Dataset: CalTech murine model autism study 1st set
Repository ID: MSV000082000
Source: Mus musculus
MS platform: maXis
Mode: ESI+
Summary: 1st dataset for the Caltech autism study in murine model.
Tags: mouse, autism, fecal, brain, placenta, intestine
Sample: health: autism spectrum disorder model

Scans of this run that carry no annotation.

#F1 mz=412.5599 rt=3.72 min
136.0625  9999 | 348.0723  3491 | 379.0098  1388 | 299.0439  1334 | 110.0706  1267 | 136.9346  1240 | 397.0344  862 | 208.1156  782 | 391.0623  782 | 317.0577  647 | 213.0861  606 | 409.7632  579 | 103.0876  566 | 255.1411  553 | 329.6836  525 | 137.0603  512 | 371.2663  512 | 402.2181  512 | 335.0575  499 | 207.0988  485 | 280.9871  472 | 308.0923  472 | 163.1040  458 | 266.9502  458 | 316.9449  445 | 227.1068  431 | 235.1144  431 | 360.9993  431

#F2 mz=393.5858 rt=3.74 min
136.0617  9999 | 348.0703  4987 | 243.0905  903 | 359.1362  894 | 341.1275  633 | 172.0870  624 | 198.0661  564 | 137.0608  554 | 349.0752  470

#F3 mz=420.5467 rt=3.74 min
136.0622  9999 | 348.0647  3083 | 86.0954  2120 | 308.0845  1927 | 316.0175  1349 | 110.0760  1301 | 315.0142  1133 | 179.0547  1084 | 297.0067  1060 | 351.1738  1036 | 213.0872  1012 | 231.0387  988 | 302.1259  964 | 315.1072  964 | 394.9876  964 | 401.9768  964 | 84.0425  915 | 223.0351  915 | 324.9839  892 | 358.1718  867 | 417.9055  843 | 266.0322  819 | 368.0553  819 | 269.0099  795 | 357.1455  795 | 139.0206  771 | 245.0644  771 | 320.0381  771

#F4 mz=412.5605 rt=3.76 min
136.0617  9999 | 348.0599  1330 | 118.9177  1106 | 129.1050  929 | 154.9419  897 | 237.1249  881 | 410.7487  785 | 120.0791  721 | 323.0516  721 | 120.0681  689 | 136.0312  673 | 137.0554  673 | 252.9119  673 | 275.1248  657 | 182.0789  593 | 299.0521  593 | 394.2578  593 | 322.1380  577 | 365.0948  577 | 289.9997  561 | 356.1935  561 | 379.0264  545 | 380.6765  545 | 165.1086  529 | 243.1428  529 | 410.0793  529 | 235.2260  513 | 284.9569  513

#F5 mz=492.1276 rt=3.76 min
492.1306  9999 | 308.0896  5522 | 179.0495  4782 | 162.0207  4096 | 136.0621  3613 | 185.0432  2595 | 129.1012  2544 | 157.0132  2494 | 485.0148  2494 | 484.7603  2391 | 461.5084  2341 | 489.2613  2189 | 363.0892  2086 | 164.0150  1985 | 448.5258  1577 | 364.0909  1501 | 130.0433  1450 | 490.2388  1424 | 163.0268  1399 | 466.9170  1374 | 147.1089  1297 | 482.7730  1297 | 290.0807  1272 | 139.0010  1247 | 233.0587  1196 | 350.6852  1171 | 482.3195  1171 | 194.0954  1145

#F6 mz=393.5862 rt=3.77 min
136.0611  9999 | 348.0688  8476 | 341.1281  1424 | 243.0884  968 | 349.0749  850 | 137.0690  712 | 148.9965  603 | 237.1352  539 | 391.1232  521 | 120.0817  511 | 391.2023  502 | 232.0854  475 | 214.0685  429 | 143.1165  420 | 129.0982  402 | 195.0666  402

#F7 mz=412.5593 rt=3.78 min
136.0627  9999 | 348.0702  3911 | 410.1916  2287 | 130.0514  2251 | 352.0087  1587 | 335.0750  1365 | 120.0787  1291 | 350.1701  1255 | 258.9535  1218 | 371.3163  1218 | 136.9304  1181 | 228.1262  1181 | 263.1073  1181 | 116.0722  1144 | 267.1081  1144 | 335.0199  1144 | 362.7090  1144 | 88.0304  1107 | 154.0829  1107 | 169.1360  1107 | 198.8848  1107 | 275.1273  1107 | 287.1604  1107 | 396.9899  1107 | 104.0503  1070 | 155.0810  1070 | 249.1071  1070 | 316.1404  1070

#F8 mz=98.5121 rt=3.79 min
87.0041  9999 | 78.0010  5207 | 96.0099  3437

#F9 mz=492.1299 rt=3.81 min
179.0489  9999 | 363.0864  7321 | 308.0922  5983 | 245.0598  4508 | 185.0440  4365 | 147.0758  4223 | 130.0510  4085 | 157.0115  3943 | 396.9540  3380 | 76.0210  3239 | 141.0984  3239 | 410.0653  3097 | 430.0103  3097 | 139.0053  2957 | 482.9525  2957 | 233.0616  2886 | 406.4579  2817 | 451.0201  2817 | 490.2161  2817 | 243.1190  2675 | 304.9481  2675 | 246.1133  2534 | 216.9841  2463 | 449.0236  2463 | 490.2791  2463 | 307.0903  2394 | 242.0439  2323 | 273.0541  2323

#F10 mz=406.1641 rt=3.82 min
259.1108  9999 | 406.1651  4455 | 179.0413  3274 | 162.0250  3181 | 174.0932  2546 | 341.8258  2546 | 403.6693  2409 | 156.0811  2273 | 278.1023  2273 | 216.0737  2136 | 360.2237  2091 | 318.0988  1864 | 146.0656  1772 | 304.6864  1772 | 389.6606  1772 | 293.1441  1727 | 181.0565  1682 | 124.0798  1637 | 277.1234  1637 | 189.1243  1590 | 235.1184  1500 | 395.1624  1500 | 181.1305  1455 | 246.1196  1455 | 297.9848  1455 | 309.1689  1455 | 148.0869  1409 | 185.0275  1409

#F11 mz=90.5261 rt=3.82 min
87.0044  9999 | 88.0232  1126 | 79.0205  1092 | 77.9998  894

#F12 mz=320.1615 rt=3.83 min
318.1926  9999 | 127.0862  7944 | 155.0824  7773 | 320.1639  4555 | 157.0869  2568 | 120.0799  2500 | 263.1371  2054 | 85.0311  1712 | 187.1099  1644 | 139.0806  1335 | 230.0200  1233 | 287.1522  1164 | 296.0156  1164 | 128.0922  1130 | 259.0359  1096 | 188.0696  993 | 230.0690  959 | 286.1704  959 | 111.0827  925 | 301.0383  925 | 175.0332  890 | 128.0714  822 | 174.9866  822 | 177.0206  822 | 221.9865  822 | 238.9368  788 | 256.1020  788 | 257.1287  788

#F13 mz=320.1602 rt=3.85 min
320.1607  9999 | 318.1906  9735 | 155.0829  6225 | 245.1286  2095 | 263.1419  1711 | 314.1025  1681 | 157.0863  1534 | 139.0741  1327 | 264.1540  1327 | 300.0320  1210 | 166.9800  1180 | 291.1345  1091 | 303.1475  1062 | 86.0992  973 | 174.0414  973 | 244.7980  973 | 259.1136  973 | 120.0788  944 | 203.9682  944 | 84.0791  914 | 306.7233  914 | 128.0942  885 | 144.9795  885 | 229.0510  885 | 268.0890  885 | 277.0954  885 | 279.1633  885 | 318.1186  856

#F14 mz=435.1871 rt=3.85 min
435.1902  9999 | 270.1077  4909 | 127.0847  4509 | 213.0855  3481 | 155.0800  2946 | 417.1936  2365 | 429.9815  2232 | 427.8916  2142 | 327.0033  2053 | 130.0544  2009 | 322.8746  1875 | 240.1220  1830 | 136.0621  1786 | 268.9748  1741 | 324.1260  1741 | 433.1680  1741 | 414.0375  1651 | 206.9351  1608 | 398.1639  1562 | 194.9072  1517 | 226.8715  1517 | 227.1643  1517 | 423.0039  1517 | 423.2008  1517 | 319.9872  1473 | 391.1996  1473 | 141.1048  1428 | 392.8732  1428

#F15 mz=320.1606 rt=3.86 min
320.1624  9999 | 318.1895  9306 | 155.0841  5644 | 127.0852  5546 | 87.0455  3713 | 120.0818  2425 | 270.1687  2178 | 157.0865  1931 | 246.9645  1832 | 281.7956  1832 | 184.0819  1782 | 261.1281  1782 | 205.0962  1732 | 99.9882  1683 | 263.1361  1633 | 313.0724  1633 | 160.1347  1584 | 133.0075  1534 | 231.1686  1534 | 232.9302  1534 | 181.0777  1435 | 318.1318  1435 | 97.0684  1387 | 155.0168  1387 | 261.0363  1387 | 223.0170  1337 | 245.1188  1337 | 171.0984  1286

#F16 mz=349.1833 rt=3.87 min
349.1813  9999 | 136.0626  2556 | 86.0958  1844 | 120.0773  1262 | 217.0877  1230 | 203.1360  1197 | 309.0595  1197 | 321.1423  1197 | 300.0254  1165 | 295.1749  1100 | 157.0980  1068 | 335.6912  1068 | 88.0343  1036 | 99.0631  1036 | 160.0901  971 | 190.9344  906 | 263.9167  906 | 248.0885  874 | 185.0931  842 | 195.0181  842 | 316.9549  842 | 153.0973  809 | 229.1616  809 | 248.1331  777 | 299.1072  777 | 237.0287  745 | 313.1398  745 | 328.0797  745

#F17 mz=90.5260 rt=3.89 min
87.0044  9999 | 77.9993  1721

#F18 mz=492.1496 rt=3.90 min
492.1508  9999 | 339.0581  9140 | 210.0110  3979 | 345.0972  2215 | 145.0604  2086 | 243.0431  1936 | 177.0372  1656 | 341.0479  1592 | 474.1353  1440 | 363.1010  1420 | 173.0937  1290 | 136.0645  1247 | 125.0386  1204 | 130.0495  1118 | 200.0801  1097 | 336.0104  1075 | 489.2240  1075 | 489.7710  1075 | 346.0968  1053 | 431.1423  968 | 366.1553  946 | 264.0211  925 | 251.1296  903 | 131.0484  839 | 199.0702  839 | 462.0877  839 | 207.1126  817 | 308.0722  817

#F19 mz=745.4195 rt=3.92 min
745.4202  9999 | 743.3944  1084 | 565.7321  859 | 225.1232  839 | 401.2501  818 | 379.1752  757 | 519.0966  757 | 701.3972  757 | 714.3711  757 | 317.1422  736 | 656.1700  716 | 129.0989  695 | 169.0974  695 | 253.1599  695 | 340.2024  695 | 465.9016  695 | 472.8924  675 | 489.2243  675 | 551.5720  675 | 571.2529  675 | 597.5942  675 | 742.5033  675 | 225.1450  654 | 333.1208  613 | 616.9431  613 | 181.1329  593 | 460.1498  593 | 552.1910  593

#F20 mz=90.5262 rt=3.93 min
87.0066  9999 | 77.9973  4033 | 82.9970  3105 | 79.0176  1250

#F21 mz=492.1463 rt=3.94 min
339.0559  9999 | 492.1431  7153 | 231.0430  2571 | 210.0102  2414 | 264.0233  2259 | 411.2435  2136 | 308.0941  2074 | 137.0955  1919 | 177.0301  1888 | 243.0713  1888 | 474.1245  1826 | 136.0735  1733 | 145.0641  1640 | 199.0688  1640 | 345.0888  1640 | 179.0474  1517 | 173.0908  1455 | 489.1988  1455 | 413.1924  1424 | 129.1086  1393 | 167.0626  1362 | 476.0024  1238 | 130.0517  1207 | 324.1550  1207 | 390.2259  1207 | 243.0444  1177 | 450.9665  1177 | 351.7173  1146

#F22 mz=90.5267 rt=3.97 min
87.0047  9999 | 77.9977  3069 | 82.9962  863 | 79.0190  648 | 88.0024  600

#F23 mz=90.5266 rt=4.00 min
87.0039  9999 | 82.9977  1946 | 77.9973  1123 | 87.5031  959 | 87.1466  740

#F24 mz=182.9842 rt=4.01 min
141.9586  9999 | 159.9693  2479 | 140.9634  1891 | 115.9720  1387 | 117.9601  1387 | 140.0027  1302 | 109.0678  1261 | 158.0183  1050 | 160.9790  1008 | 143.0190  966 | 159.9470  924 | 166.9761  924 | 141.0033  882 | 148.0847  882 | 172.0267  882 | 137.0964  798 | 141.0923  798 | 120.9133  672 | 164.9793  630 | 122.0869  462

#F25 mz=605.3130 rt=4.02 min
605.3052  9999 | 603.3296  2610 | 602.3173  2407 | 274.1361  1999 | 602.8185  1966 | 601.7916  1932 | 414.2425  1728 | 601.7583  1627 | 487.1688  1593 | 601.8329  1593 | 411.1751  1423 | 458.6629  1423 | 603.8102  1423 | 275.1324  1322 | 509.3002  1322 | 215.1365  1288 | 253.1345  1288 | 315.6907  1254 | 391.0000  1254 | 556.5598  1254 | 235.1093  1220 | 521.7549  1186 | 566.3089  1186 | 187.0746  1152 | 356.9220  1119 | 591.2379  1119 | 283.9819  1084 | 432.0755  1084

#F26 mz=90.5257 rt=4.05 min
87.0038  9999 | 78.0006  4824 | 79.0200  2098 | 88.0031  1922 | 82.9958  979 | 87.0630  489 | 87.0407  454

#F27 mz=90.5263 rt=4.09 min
87.0040  9999 | 88.0079  1743 | 77.9974  943 | 79.0140  800

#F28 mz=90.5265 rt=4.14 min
87.0038  9999 | 88.0062  1141 | 86.9789  1017 | 77.9991  546

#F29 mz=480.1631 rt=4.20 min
480.1651  9999 | 351.1228  8466 | 214.0160  3571 | 405.1335  3300 | 205.0574  2983 | 156.0116  2917 | 259.0375  2312 | 248.0943  2296 | 202.0543  1578 | 231.0399  1546 | 241.0301  1276 | 120.0799  1148 | 127.0376  1116 | 130.0506  1116 | 478.1963  845 | 352.1496  765 | 156.0887  749 | 177.0631  734 | 351.0564  702 | 110.0673  686 | 288.0658  686 | 352.1243  686 | 171.0300  669 | 147.0892  638 | 215.1442  638 | 233.0702  638 | 297.2724  638 | 90.0615  622

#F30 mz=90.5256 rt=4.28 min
87.0044  9999 | 79.0251  1720 | 83.9967  1338 | 82.9969  1274

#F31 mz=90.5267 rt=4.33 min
87.0047  9999 | 77.9990  1833 | 79.5180  972 | 78.9965  917 | 87.5073  833

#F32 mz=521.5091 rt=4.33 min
503.3061  9999 | 498.4933  7875 | 507.5003  6298 | 504.2420  6142 | 133.0840  6064 | 392.1205  4802 | 509.9986  4331 | 89.0596  4016 | 177.1105  4016 | 518.9390  3779 | 391.2163  3623 | 512.7948  3308 | 339.1722  3149 | 460.9978  3071 | 482.9119  3071 | 191.0891  2912 | 501.2046  2912 | 518.7505  2912 | 447.8667  2834 | 234.0112  2756 | 400.1175  2756 | 505.8055  2756 | 148.9704  2678 | 405.1564  2678 | 212.1007  2597 | 185.1257  2519 | 277.1424  2519 | 374.0378  2441

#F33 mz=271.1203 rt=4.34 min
234.1486  9999 | 216.1387  1710 | 179.0519  1669 | 142.0292  1310 | 148.0784  1310 | 192.1409  938 | 235.1461  855 | 162.0203  800 | 146.0611  676 | 229.0300  648 | 191.1255  635 | 245.0529  565 | 147.0700  538 | 150.1000  496 | 138.0479  483 | 130.0516  455 | 181.0492  455 | 129.0303  441 | 201.1168  441 | 232.0054  441 | 162.0867  414 | 186.9801  414 | 122.0625  400

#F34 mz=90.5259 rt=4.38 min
87.0042  9999 | 77.9987  7655 | 79.0182  1423 | 88.0234  1192 | 82.9989  1038 | 88.0653  769 | 86.8861  538

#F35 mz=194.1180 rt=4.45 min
194.1196  9999 | 135.0434  1538 | 133.1018  1357 | 110.9672  1312 | 142.9822  1177 | 128.9881  1041 | 152.0266  1041 | 153.9770  1041

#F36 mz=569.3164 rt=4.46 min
569.3163  9999 | 566.9515  1811 | 566.3033  1415 | 249.1201  1042 | 557.2902  1017 | 411.4240  992 | 391.2291  968 | 461.0669  968 | 229.1183  918 | 498.2028  918 | 507.0694  918 | 454.2454  893 | 472.6960  893 | 509.2682  893 | 347.9566  868 | 488.8474  868 | 559.6402  868 | 566.8082  868 | 203.1070  843 | 218.2355  843 | 244.1291  819 | 381.1584  819 | 502.9390  819 | 111.0565  794 | 147.0809  794 | 319.0300  794 | 467.2643  794 | 546.7573  794

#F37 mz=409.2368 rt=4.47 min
409.2389  9999 | 216.1373  3781 | 84.0797  3086 | 403.8944  2783 | 110.0722  2391 | 86.0937  2217 | 251.0522  1695 | 274.1704  1695 | 123.0557  1651 | 203.1870  1609 | 346.9379  1565 | 397.2195  1565 | 328.1946  1522 | 277.1090  1478 | 173.0898  1434 | 342.6768  1434 | 217.1314  1391 | 348.0598  1391 | 182.0483  1305 | 188.0784  1305 | 261.1788  1305 | 407.2147  1305 | 198.8557  1261 | 201.1009  1261 | 366.0839  1218 | 129.1001  1174 | 260.1808  1174 | 180.1128  1130

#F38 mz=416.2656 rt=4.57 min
416.2653  9999 | 394.4290  1070 | 102.0577  962 | 343.9639  853 | 144.1013  817 | 183.1120  762 | 279.1673  671 | 211.0470  581 | 308.0836  581 | 234.0962  544 | 259.9764  526 | 344.9849  526 | 368.9720  526 | 136.0564  508 | 365.2054  508 | 86.0319  472 | 86.0965  454 | 129.1028  454 | 244.0612  454 | 104.0491  435 | 108.0462  435 | 174.0599  435 | 241.1159  435 | 316.9918  435 | 382.1053  435 | 161.0919  417 | 166.9780  417 | 246.1533  417

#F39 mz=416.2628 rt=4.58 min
416.2676  9999 | 370.9348  2622 | 99.0834  2379 | 120.0794  2379 | 407.1599  1893 | 355.1327  1844 | 298.0777  1795 | 364.0656  1795 | 365.9536  1795 | 207.0405  1699 | 346.0397  1699 | 398.1435  1699 | 129.0993  1601 | 250.0066  1601 | 200.0294  1554 | 395.6935  1554 | 102.0559  1505 | 407.6785  1505 | 204.9850  1456 | 375.2264  1456 | 212.1504  1407 | 263.1129  1407 | 320.1335  1407 | 297.0826  1359 | 86.0088  1311 | 183.1482  1311 | 261.1266  1311 | 269.0811  1311

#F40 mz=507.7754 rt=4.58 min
120.0807  9999 | 507.7787  8857 | 86.0981  4638 | 505.9161  2700 | 230.1582  2357 | 219.1192  2281 | 359.1661  2206 | 185.1087  1673 | 197.1638  1597 | 506.1696  1597 | 288.8295  1559 | 388.4702  1521 | 223.0999  1483 | 238.1172  1483 | 429.2875  1483 | 496.3168  1483 | 235.0770  1406 | 308.0963  1406 | 485.2974  1330 | 497.5298  1330 | 445.1070  1293 | 198.1460  1255 | 331.2893  1255 | 417.5072  1255 | 121.0821  1216 | 414.2332  1216 | 452.6742  1216 | 220.1137  1178

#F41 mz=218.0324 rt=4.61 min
177.0200  9999 | 126.0630  8617 | 173.9893  7065 | 192.0460  5860 | 194.0065  5687 | 157.0500  5514 | 98.9769  5172 | 131.9988  5000 | 177.0002  5000 | 192.9978  4827 | 209.0266  4827 | 218.0286  4827 | 153.0508  4654 | 116.0585  4481 | 116.9893  4481 | 195.0202  4481 | 105.0332  4308 | 187.1258  4308 | 175.9524  3963 | 175.1471  3792 | 156.9906  3619 | 159.0051  3448 | 114.9539  3275 | 191.0224  3275 | 104.0085  3103 | 176.0267  3103 | 186.9611  2586 | 199.0170  2241

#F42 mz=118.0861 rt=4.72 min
118.0875  9999 | 98.9761  1048

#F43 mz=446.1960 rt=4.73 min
446.1955  9999 | 299.1448  7109 | 179.0452  2304 | 273.0757  2273 | 162.0267  1786 | 214.1214  1786 | 120.0795  1590 | 130.0473  1493 | 293.1154  1461 | 426.2792  1363 | 301.1458  1299 | 444.0872  1266 | 110.0707  1233 | 193.0226  1169 | 83.0520  1071 | 196.1330  1071 | 215.1422  1071 | 237.1252  1071 | 86.0994  1039 | 359.1029  1039 | 427.0219  1039 | 356.0300  1006 | 193.0911  974 | 255.0798  974 | 349.3156  974 | 444.4942  974 | 129.1004  942 | 238.1178  909

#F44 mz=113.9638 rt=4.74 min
113.9640  9999 | 90.9464  1643 | 85.9476  1119

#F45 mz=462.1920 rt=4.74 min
462.1891  9999 | 177.0337  4753 | 333.1455  2632 | 387.1605  1802 | 179.0533  1060 | 233.0626  954 | 421.0554  954 | 131.0449  936 | 178.0371  848 | 266.9686  760 | 298.1049  724 | 243.1144  689 | 266.1035  689 | 346.9965  689 | 349.9850  689 | 142.0285  654 | 226.1016  636 | 429.0213  636 | 399.1608  618 | 126.1320  601 | 170.0288  601 | 190.0936  583 | 317.0665  565 | 430.1707  565 | 432.2180  565 | 113.0942  548 | 114.0561  530 | 453.5135  530

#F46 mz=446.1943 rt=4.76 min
446.1952  9999 | 299.1447  5956 | 317.1483  1999 | 127.0591  1494 | 201.1224  1362 | 129.0410  1120 | 136.0623  1011 | 130.0479  923 | 233.0380  857 | 223.0723  791 | 336.1685  769 | 400.1140  769 | 444.2292  747 | 204.0883  725 | 330.9355  703 | 378.8565  703 | 211.1660  681 | 319.1498  681 | 264.1636  659 | 300.1664  659 | 310.8291  659 | 322.0644  659 | 371.1732  659 | 214.1260  637 | 119.0525  615 | 127.0860  615 | 129.0965  615 | 232.0585  593

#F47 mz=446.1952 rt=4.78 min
446.1953  9999 | 299.1441  8051 | 214.1306  2339 | 317.1557  1926 | 162.0208  1903 | 196.1341  1720 | 127.0582  1467 | 369.1389  1467 | 84.0428  1216 | 86.0989  1009 | 144.0107  1009 | 189.0330  1009 | 264.9338  917 | 345.1867  917 | 154.0728  895 | 354.9093  895 | 371.1592  895 | 395.1411  895 | 111.0185  848 | 413.3191  848 | 224.9361  826 | 414.1957  826 | 140.0742  803 | 214.0512  803 | 223.1108  803 | 271.0625  780 | 109.0964  757 | 179.0500  734

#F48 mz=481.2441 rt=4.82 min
305.2094  9999 | 481.2419  4865 | 306.2206  2145 | 287.1991  1814 | 269.1923  1546 | 479.5508  990 | 225.1626  907 | 109.0662  887 | 123.0844  845 | 460.7553  845 | 209.1348  825 | 171.0800  763 | 327.9307  763 | 126.1118  721 | 347.0532  721 | 384.9360  721 | 131.0345  701 | 133.0927  701 | 197.1389  701 | 342.2175  701 | 213.0159  680 | 315.9068  680 | 99.9869  660 | 270.1909  639 | 126.8276  619 | 128.0426  619 | 164.9877  619 | 184.1202  619

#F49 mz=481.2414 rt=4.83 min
305.2142  9999 | 481.2483  4848 | 287.2030  3571 | 109.0644  1954 | 470.7415  1842 | 306.2217  1804 | 86.0951  1730 | 120.0797  1730 | 360.2022  1730 | 269.1908  1616 | 287.2272  1542 | 196.1372  1504 | 321.2022  1504 | 358.1260  1390 | 221.1244  1316 | 295.0267  1278 | 336.6592  1278 | 359.8601  1278 | 438.9151  1241 | 147.1136  1203 | 163.0205  1203 | 292.9799  1203 | 381.1880  1203 | 223.0625  1165 | 160.0280  1128 | 205.0958  1128 | 376.9460  1128 | 158.0832  1090

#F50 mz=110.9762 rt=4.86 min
87.0031  9999 | 96.0091  6860 | 90.0060  3911 | 110.9750  3845 | 99.9429  2949 | 100.9902  2563 | 99.0158  2051 | 78.0393  1922 | 77.9989  1859 | 97.0002  1794 | 88.0023  1282 | 81.9379  1025

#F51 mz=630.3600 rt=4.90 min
630.3545  9999 | 173.1272  4379 | 143.1175  2137 | 627.2969  2103 | 624.3364  1827 | 174.1374  1689 | 512.0340  1379 | 277.7019  1310 | 356.2274  1310 | 573.0884  1310 | 602.1579  1310 | 523.5761  1276 | 623.8251  1276 | 628.0880  1241 | 570.2429  1207 | 617.5372  1207 | 552.6924  1172 | 141.1038  1138 | 225.1130  1138 | 228.1279  1138 | 353.9708  1138 | 367.0302  1138 | 460.2592  1138 | 626.0131  1138 | 627.4666  1138 | 136.0587  1103 | 247.0754  1103 | 569.3066  1103
